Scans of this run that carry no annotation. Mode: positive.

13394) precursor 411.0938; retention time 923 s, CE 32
[
57.0701 50
71.0855 53
80.9481 88
84.0806 56
89.0605 53
245.8224 55
411.0931 999
]

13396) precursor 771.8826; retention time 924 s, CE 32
[
80.9476 999
342.9208 714
]

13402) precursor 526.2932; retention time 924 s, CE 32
[
80.9481 272
203.9074 284
341.3062 712
385.2703 769
521.0676 282
526.2853 999
]

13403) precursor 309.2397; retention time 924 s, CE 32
[
72.9369 516
80.9477 277
190.8718 439
206.8678 340
208.8830 999
236.8798 237
262.8918 496
277.2130 239
280.8462 205
294.9571 235
]

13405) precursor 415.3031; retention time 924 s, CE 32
[
80.9469 8
91.0537 9
118.8698 8
123.0240 23
415.3033 999
]

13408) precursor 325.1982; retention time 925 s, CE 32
[
80.9481 569
202.8730 994
218.8680 813
219.8728 257
220.8835 999
278.9416 410
290.9626 612
296.9540 877
308.9689 596
314.9646 428
]

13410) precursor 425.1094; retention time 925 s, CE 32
[
80.9480 113
82.9454 54
281.1376 81
365.1920 429
408.2298 54
423.2570 61
425.1058 999
]

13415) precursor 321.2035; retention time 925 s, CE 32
[
321.2405 999
]

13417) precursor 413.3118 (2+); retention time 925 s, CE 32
[
91.0535 224
171.0055 150
180.9566 217
184.0711 155
189.0152 237
264.2665 136
301.1401 999
302.8254 126
404.3032 567
404.8069 251
]

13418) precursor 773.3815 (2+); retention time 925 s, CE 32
[
405.8722 170
439.9160 459
584.9151 251
596.8971 426
598.8902 999
599.8900 252
612.8889 214
755.8692 196
757.8734 314
916.8372 310
]

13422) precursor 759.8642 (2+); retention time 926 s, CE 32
[
405.8742 112
435.9207 104
439.9156 242
453.9294 118
596.8955 164
597.8987 84
598.8907 999
599.8912 327
757.8657 185
920.8395 106
]

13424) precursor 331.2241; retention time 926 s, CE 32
[
80.9478 33
98.9843 206
176.9907 23
213.9060 31
219.1756 29
269.9673 33
302.8153 25
331.2225 999
]

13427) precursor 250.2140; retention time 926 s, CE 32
[
80.9472 307
82.9452 160
98.9841 484
116.9823 152
145.9663 271
161.0117 269
163.9770 216
173.0112 420
235.9604 270
250.2172 999
]

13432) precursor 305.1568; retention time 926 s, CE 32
[
67.9349 131
201.8659 147
202.8731 348
203.8802 111
218.8683 433
219.8753 151
220.8839 549
234.8989 96
290.9621 157
305.1579 999
]

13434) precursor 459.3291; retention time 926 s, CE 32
[
51.0339 36
51.0387 29
61.0400 27
70.8823 22
80.9482 43
427.2802 24
459.3320 999
]

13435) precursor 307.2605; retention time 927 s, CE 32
[
80.9469 587
81.0690 841
95.0845 789
109.0997 647
202.8710 519
218.8639 631
220.8752 999
221.8792 421
222.8808 518
278.8472 354
]

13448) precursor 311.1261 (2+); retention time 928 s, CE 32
[
69.0704 73
80.9479 36
95.0858 45
109.1011 85
111.1180 37
123.1172 55
142.9386 497
151.1494 52
225.0438 39
311.1270 999
]

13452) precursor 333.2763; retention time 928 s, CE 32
[
80.9480 14
203.8796 10
218.8667 46
220.8828 26
267.1037 9
287.1327 19
301.1458 10
305.1447 11
315.1965 13
333.2765 999
]

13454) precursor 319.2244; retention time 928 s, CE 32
[
67.9351 133
84.9377 132
201.8655 180
202.8734 666
203.8773 193
218.8680 684
219.8745 187
220.8836 999
304.9419 327
319.2226 676
]

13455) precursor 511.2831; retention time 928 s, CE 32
[
80.9476 33
142.9387 999
142.9642 39
511.2808 60
]

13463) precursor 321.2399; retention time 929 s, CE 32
[
306.9434 8
321.2402 999
]

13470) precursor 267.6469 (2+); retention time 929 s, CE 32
[
86.0963 261
106.9640 227
129.5248 625
148.5323 715
157.5371 607
184.0731 746
240.0988 973
267.6473 450
295.1939 456
313.2043 999
]

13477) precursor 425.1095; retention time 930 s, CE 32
[
80.9474 59
157.8823 30
182.9501 59
281.1371 70
365.1932 302
421.2426 31
423.2519 50
425.1052 999
]

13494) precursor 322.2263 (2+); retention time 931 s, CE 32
[
57.0701 139
112.0282 300
131.0017 243
149.0122 134
217.1274 484
223.0489 185
267.1635 117
285.1740 268
322.2277 999
359.2102 256
]

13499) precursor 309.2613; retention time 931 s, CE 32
[
63.0421 13
72.9372 13
81.0526 14
99.0629 81
190.8750 14
208.8827 32
235.2239 18
262.8976 10
291.2540 14
309.2644 999
]

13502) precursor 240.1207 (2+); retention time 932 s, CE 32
[
57.0702 269
86.0963 333
99.0803 294
105.0337 290
125.0001 349
131.0025 362
135.0216 999
181.0260 293
208.9874 256
255.0217 250
]

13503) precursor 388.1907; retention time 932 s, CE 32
[
55.9347 115
72.9373 120
90.9477 107
267.1652 79
268.1664 318
285.1740 286
286.1772 999
303.1852 77
304.1882 232
342.2042 220
]

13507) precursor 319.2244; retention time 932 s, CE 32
[
67.9352 162
201.8639 178
202.8737 624
203.8799 164
218.8682 711
219.8727 217
220.8837 961
234.8984 136
304.9409 327
319.2233 999
]

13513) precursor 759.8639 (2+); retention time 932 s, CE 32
[
405.8746 122
435.9208 101
439.9147 245
453.9281 106
596.8964 164
597.9012 98
598.8907 999
599.8922 318
757.8658 186
920.8359 116
]

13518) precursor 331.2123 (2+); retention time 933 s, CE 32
[
80.9481 92
95.0853 43
98.9842 386
174.9911 62
176.9910 96
237.1299 74
238.1334 130
285.1730 214
303.1892 82
316.1770 999
]

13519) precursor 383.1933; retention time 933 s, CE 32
[
80.9482 999
174.1638 98
383.1879 462
]

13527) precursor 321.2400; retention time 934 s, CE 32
[
80.9479 22
145.0180 17
149.0235 38
204.8727 35
206.8873 21
220.8712 30
222.8830 49
289.1802 23
306.9430 45
321.2444 999
]

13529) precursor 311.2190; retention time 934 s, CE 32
[
69.0697 464
80.9475 564
81.0703 380
95.0862 416
107.0518 342
109.1009 299
142.9385 555
225.0431 999
241.0384 309
296.9155 318
]

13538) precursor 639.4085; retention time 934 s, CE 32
[
71.0405 32
80.9480 17
111.0424 29
127.0380 24
155.0702 25
171.0623 26
199.0951 26
287.1469 20
553.3027 56
639.4088 999
]

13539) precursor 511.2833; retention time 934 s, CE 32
[
80.9477 24
142.9387 999
142.9649 30
511.2873 55
]

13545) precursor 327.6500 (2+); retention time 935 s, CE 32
[
57.0702 96
98.9844 999
127.1122 77
133.0857 44
139.0710 42
174.9919 347
177.0914 166
267.6273 88
]

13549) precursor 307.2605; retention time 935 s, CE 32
[
67.9354 210
80.9480 549
81.0704 191
202.8747 621
203.8755 343
218.8706 594
219.8708 209
220.8859 999
222.8822 558
278.8523 425
]

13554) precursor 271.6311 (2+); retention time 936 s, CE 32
[
136.9315 227
154.9426 197
210.9699 240
215.9572 274
218.8891 258
224.9521 276
257.0351 194
345.2130 771
481.1991 999
499.2150 429
]

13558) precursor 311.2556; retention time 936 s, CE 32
[
73.0474 611
80.9477 485
91.0556 415
95.0850 432
107.0528 395
146.9747 466
159.1266 448
190.8716 446
225.0439 999
241.0345 480
]

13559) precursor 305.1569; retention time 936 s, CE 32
[
67.9351 105
201.8657 115
202.8733 303
203.8791 101
218.8683 382
219.8747 130
220.8839 462
234.9008 87
290.9630 137
305.1589 999
]

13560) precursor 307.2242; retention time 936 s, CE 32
[
80.9468 660
84.9586 403
202.8691 471
204.8696 410
218.8657 427
220.8756 999
221.8769 429
222.8790 698
234.8850 291
278.8471 577
]

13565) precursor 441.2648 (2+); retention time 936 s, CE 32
[
80.9475 29
89.3866 11
115.4851 11
302.7828 15
315.1609 13
389.2659 12
441.2686 999
715.1432 11
859.5327 115
860.5306 43
]

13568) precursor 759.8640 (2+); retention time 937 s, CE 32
[
405.8755 125
435.9240 102
439.9156 241
453.9321 110
596.8964 155
597.8995 85
598.8911 999
599.8912 297
757.8651 182
920.8353 119
]

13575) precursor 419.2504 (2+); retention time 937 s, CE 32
[
71.0851 49
80.9473 40
85.1005 36
107.0492 999
149.0225 37
149.0602 205
215.7760 38
302.7796 47
815.5248 151
816.5060 38
]

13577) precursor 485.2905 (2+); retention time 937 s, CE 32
[
80.9475 16
302.8081 14
485.2902 999
861.5064 14
947.5861 100
948.5939 31
]

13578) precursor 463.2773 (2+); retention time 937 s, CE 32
[
80.9482 17
114.6275 8
143.5293 8
432.2734 9
463.2834 999
683.8943 9
817.4559 11
833.4033 10
903.5674 82
904.5525 27
]

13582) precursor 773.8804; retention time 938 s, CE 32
[
75.0039 310
80.9474 364
154.1707 321
302.8079 778
439.9134 999
598.8859 814
599.8834 473
]

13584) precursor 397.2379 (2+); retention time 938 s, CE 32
[
62.6154 116
80.9478 248
107.6616 106
173.3579 109
266.5349 107
397.2325 999
]

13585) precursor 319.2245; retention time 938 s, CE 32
[
67.9351 136
84.9374 139
201.8655 157
202.8734 618
203.8790 161
218.8685 623
219.8737 166
220.8840 999
304.9420 252
319.2281 510
]

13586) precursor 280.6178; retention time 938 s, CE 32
[
69.0701 604
80.9475 639
81.0700 760
83.0859 568
95.0855 705
149.0251 846
150.0275 999
165.0913 824
180.8885 729
238.8935 552
]

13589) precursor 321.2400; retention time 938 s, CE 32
[
80.9479 14
82.9436 13
204.8714 20
206.8887 23
218.8721 12
220.8684 21
222.8823 35
289.1762 22
306.9415 29
321.2431 999
]

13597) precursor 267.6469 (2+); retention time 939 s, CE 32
[
104.1071 216
112.9910 189
120.5189 143
129.5246 338
148.5322 999
157.5375 794
164.5455 171
184.0734 325
258.6410 191
267.6469 557
]

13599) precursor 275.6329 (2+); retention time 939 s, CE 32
[
57.0702 365
71.0853 284
95.0853 276
104.1072 373
149.5485 460
156.0198 227
256.0029 999
275.6338 298
312.0275 459
330.0391 421
]

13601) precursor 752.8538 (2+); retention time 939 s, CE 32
[
104.1071 263
435.9280 110
439.9167 611
440.9155 144
596.8889 115
598.8951 999
599.8942 285
643.1769 292
711.8150 133
757.8786 108
]

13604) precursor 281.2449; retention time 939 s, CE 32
[
57.0701 231
81.0700 209
83.0854 232
95.0857 298
104.1071 329
109.1019 220
165.0919 271
208.8837 238
250.1788 266
281.2473 999
]

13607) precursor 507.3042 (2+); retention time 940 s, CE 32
[
86.0966 153
104.1070 999
195.0604 47
204.0647 65
240.1009 56
478.3282 257
480.2957 90
498.3224 88
498.8195 43
991.6052 62
]

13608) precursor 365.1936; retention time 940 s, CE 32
[
104.1073 75
200.8591 77
202.8740 291
218.8675 527
219.8684 54
220.8841 165
318.9240 144
336.9322 999
337.9336 68
365.1950 359
]

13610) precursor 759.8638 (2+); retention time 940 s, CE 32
[
405.8749 120
435.9198 104
439.9159 233
453.9285 131
596.8978 166
597.8995 83
598.8907 999
599.8916 292
757.8657 157
920.8340 99
]

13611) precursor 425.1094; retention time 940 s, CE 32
[
84.0807 30
110.1085 38
184.0764 38
252.2690 327
253.2721 107
270.2785 172
281.1360 48
365.1931 210
406.2696 86
425.1075 999
]

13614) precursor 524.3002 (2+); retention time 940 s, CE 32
[
86.0965 270
104.1071 999
184.0735 909
282.0055 205
478.3303 408
479.3350 181
496.2150 92
496.3604 331
524.3026 150
552.2595 367
]

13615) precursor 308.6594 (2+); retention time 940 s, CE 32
[
57.0702 255
71.0856 235
85.1012 159
95.0857 226
240.0997 386
256.0249 486
258.0035 165
276.6333 174
314.0297 999
332.0405 266
]

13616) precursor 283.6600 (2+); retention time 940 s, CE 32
[
104.1070 135
112.9911 105
129.5245 174
148.5322 711
157.5375 500
164.5456 88
184.0734 211
258.6416 182
267.6468 999
268.1485 240
]

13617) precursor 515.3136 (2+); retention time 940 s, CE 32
[
86.0965 106
104.1071 999
184.0734 36
240.1006 30
313.2737 53
478.3391 108
485.7767 85
486.2780 31
515.3141 458
926.5216 36
]

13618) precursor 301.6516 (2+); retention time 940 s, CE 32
[
57.0697 149
95.0848 138
100.9588 142
118.9889 132
212.1344 167
216.8871 163
240.2262 173
283.5074 149
287.0208 999
314.0296 149
]

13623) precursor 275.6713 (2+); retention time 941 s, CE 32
[
57.0702 474
71.0855 451
104.1074 422
140.5427 406
149.5491 625
237.9920 436
252.9523 361
256.0037 999
312.0289 533
330.0382 428
]

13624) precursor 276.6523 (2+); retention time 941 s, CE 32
[
57.0702 639
71.0857 331
72.9377 404
95.0862 349
104.1069 376
190.8736 356
208.8840 588
235.1691 999
256.0095 678
314.0309 648
]

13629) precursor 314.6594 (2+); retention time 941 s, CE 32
[
57.0701 999
71.0857 827
72.0890 284
81.0698 297
85.1012 609
95.0853 509
104.1070 615
256.0245 855
258.0026 340
272.9889 299
]

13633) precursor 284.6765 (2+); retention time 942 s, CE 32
[
129.5254 150
148.5318 507
149.0343 278
157.5380 347
158.0404 210
184.0739 193
259.1437 246
268.1484 999
268.6508 173
449.1989 171
]

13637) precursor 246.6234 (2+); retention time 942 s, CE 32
[
136.9314 428
154.9420 359
183.9129 231
201.0153 243
210.9671 250
215.0896 241
219.0278 401
233.0433 561
431.1892 223
449.1964 999
]

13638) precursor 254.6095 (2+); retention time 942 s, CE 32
[
57.0702 310
80.9477 332
84.9596 420
95.0859 263
195.9460 284
208.9778 277
213.0074 338
213.9561 999
222.9954 311
241.0428 277
]

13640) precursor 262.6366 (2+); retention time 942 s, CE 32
[
136.9312 272
154.9414 172
172.9528 50
192.9570 128
210.9683 169
228.9772 81
431.1866 183
449.1975 999
450.2019 175
463.2141 51
]

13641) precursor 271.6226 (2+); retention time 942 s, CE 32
[
57.0702 110
71.0854 84
95.0852 84
185.9458 165
213.9408 693
215.9567 999
216.9547 91
228.9400 87
239.9573 91
269.9722 140
]

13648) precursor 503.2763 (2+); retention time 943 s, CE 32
[
104.1074 81
120.9662 788
164.0082 787
165.0119 88
184.0730 78
339.2888 84
340.2924 763
362.2722 98
459.2458 109
460.2516 999
]

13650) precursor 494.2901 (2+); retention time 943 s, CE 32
[
104.1067 546
184.0718 249
267.7234 182
306.9065 320
313.2747 277
339.2924 999
449.1956 410
451.1885 201
451.8973 303
463.7620 398
]

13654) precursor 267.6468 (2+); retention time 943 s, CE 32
[
57.0700 210
69.0699 226
83.0856 239
95.0858 316
148.5318 293
157.5370 217
195.9465 304
213.9564 999
226.9395 243
269.9813 382
]

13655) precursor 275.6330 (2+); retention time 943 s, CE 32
[
57.0702 389
71.0857 324
85.1009 277
89.0599 558
107.0703 614
136.9322 289
218.8677 260
220.8827 445
457.2068 292
475.2101 999
]

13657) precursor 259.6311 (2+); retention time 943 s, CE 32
[
136.9311 373
154.9420 303
175.1119 274
210.9686 233
213.9598 204
215.0403 645
245.0507 833
321.2096 186
457.2031 459
475.2124 999
]

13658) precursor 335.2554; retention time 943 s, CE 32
[
82.9439 19
91.0541 16
200.8801 22
216.8765 18
303.1413 41
303.2244 26
335.2558 999
]

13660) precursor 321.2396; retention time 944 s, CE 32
[
202.8709 397
204.8719 979
206.8869 752
220.8699 409
221.8816 348
222.8822 999
289.1769 696
302.8080 397
303.2308 302
306.9398 894
]

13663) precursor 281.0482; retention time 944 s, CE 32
[
57.0702 662
81.0698 784
95.0857 787
97.1011 535
109.1023 476
165.0922 550
180.8881 666
208.8840 626
226.8943 999
281.0477 704
]

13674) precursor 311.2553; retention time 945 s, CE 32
[
72.9364 15
73.0465 18
80.9474 17
83.0859 14
91.0567 17
218.8670 16
220.8823 12
225.0431 41
296.9165 14
311.2523 999
]

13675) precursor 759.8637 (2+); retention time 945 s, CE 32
[
405.8728 112
435.9210 106
439.9154 234
453.9313 89
596.8943 163
597.8997 86
598.8908 999
599.8918 308
757.8638 185
920.8365 114
]

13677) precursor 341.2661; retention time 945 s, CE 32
[
341.2660 999
]

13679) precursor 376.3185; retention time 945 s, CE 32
[
55.0405 13
80.9482 28
266.9835 15
376.3194 999
]

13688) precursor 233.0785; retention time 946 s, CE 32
[
84.9596 191
106.9592 127
155.0383 194
173.0487 758
189.0163 118
191.0585 149
201.0456 999
205.0109 156
219.0197 328
233.0748 453
]

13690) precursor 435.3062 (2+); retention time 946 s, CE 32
[
86.0961 129
184.0357 67
184.0735 999
256.0031 108
264.2697 274
265.2744 52
321.1217 99
425.8020 396
426.3034 146
426.7990 109
]

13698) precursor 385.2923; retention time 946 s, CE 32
[
80.9477 11
385.2927 999
]

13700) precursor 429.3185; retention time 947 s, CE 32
[
80.9481 9
169.1202 9
184.0743 11
189.0147 7
301.1418 16
317.1342 24
404.3019 5
413.3174 16
413.8089 8
429.3249 999
]

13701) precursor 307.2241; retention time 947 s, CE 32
[
80.9481 551
202.8737 619
203.8763 443
204.8724 516
206.8876 296
218.8693 687
220.8839 999
221.8807 506
222.8836 714
278.8499 535
]

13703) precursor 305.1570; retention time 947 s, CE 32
[
67.9351 101
201.8650 119
202.8736 342
203.8797 92
218.8684 404
219.8748 132
220.8840 506
234.8994 76
290.9619 137
305.1587 999
]

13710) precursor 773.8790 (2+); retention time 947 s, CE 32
[
439.9156 462
584.9083 256
596.9028 230
598.8909 999
599.8969 263
612.8998 192
757.8636 386
758.8686 182
916.8459 328
917.8432 171
]

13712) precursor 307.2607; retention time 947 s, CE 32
[
80.9481 273
202.8736 585
203.8734 364
204.8737 383
206.8893 234
218.8683 527
219.8748 453
220.8841 999
221.8835 330
222.8830 574
]

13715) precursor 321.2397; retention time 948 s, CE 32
[
80.9478 506
99.8739 317
163.0048 297
204.8723 603
206.8885 730
220.8658 605
222.8826 999
289.1789 519
302.7990 278
306.9403 712
]

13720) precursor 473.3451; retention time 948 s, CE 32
[
80.9476 8
82.9456 6
178.1170 6
473.3456 999
]

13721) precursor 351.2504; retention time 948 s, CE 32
[
80.9483 102
201.8674 89
202.8736 458
218.8674 396
219.8758 97
220.8839 451
304.9422 523
322.9550 641
323.9572 105
351.2538 999
]

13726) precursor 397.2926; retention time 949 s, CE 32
[
80.9478 135
82.9450 55
116.8380 53
193.8306 57
397.2981 999
]

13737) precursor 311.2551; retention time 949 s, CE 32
[
71.0851 493
73.0472 557
80.9479 510
81.0702 594
95.0855 675
135.1170 553
208.8850 402
218.8682 492
225.0436 999
302.7658 531
]

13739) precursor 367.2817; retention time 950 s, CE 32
[
80.9474 76
81.0696 56
95.0854 55
109.1014 52
145.1009 52
149.1329 51
159.1182 54
161.1324 68
338.9373 53
367.2793 999
]

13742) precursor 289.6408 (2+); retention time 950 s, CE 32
[
86.0961 220
88.0757 229
104.1070 328
106.0862 505
107.0890 185
125.0002 159
184.0735 427
240.0993 999
256.0239 207
314.0304 258
]

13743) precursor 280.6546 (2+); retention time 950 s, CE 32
[
104.1071 294
112.9907 179
129.5245 279
148.5322 967
157.5375 744
184.0736 360
240.0993 189
271.6496 261
280.6546 999
321.2097 152
]

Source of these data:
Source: Homo sapiens
Acquired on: Thermo Q Exactive HF-X Orbitrap
Study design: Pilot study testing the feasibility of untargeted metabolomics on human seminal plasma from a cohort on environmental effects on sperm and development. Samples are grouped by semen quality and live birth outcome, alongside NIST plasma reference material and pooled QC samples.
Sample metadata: birth outcome: Not-live birth; material: seminal plasma; clinical group: normal semen quality; chromatography: Reversed phase; Acquity UPLC HSS T3 C18 (100 x 2.1mm, 1.8um)
Study: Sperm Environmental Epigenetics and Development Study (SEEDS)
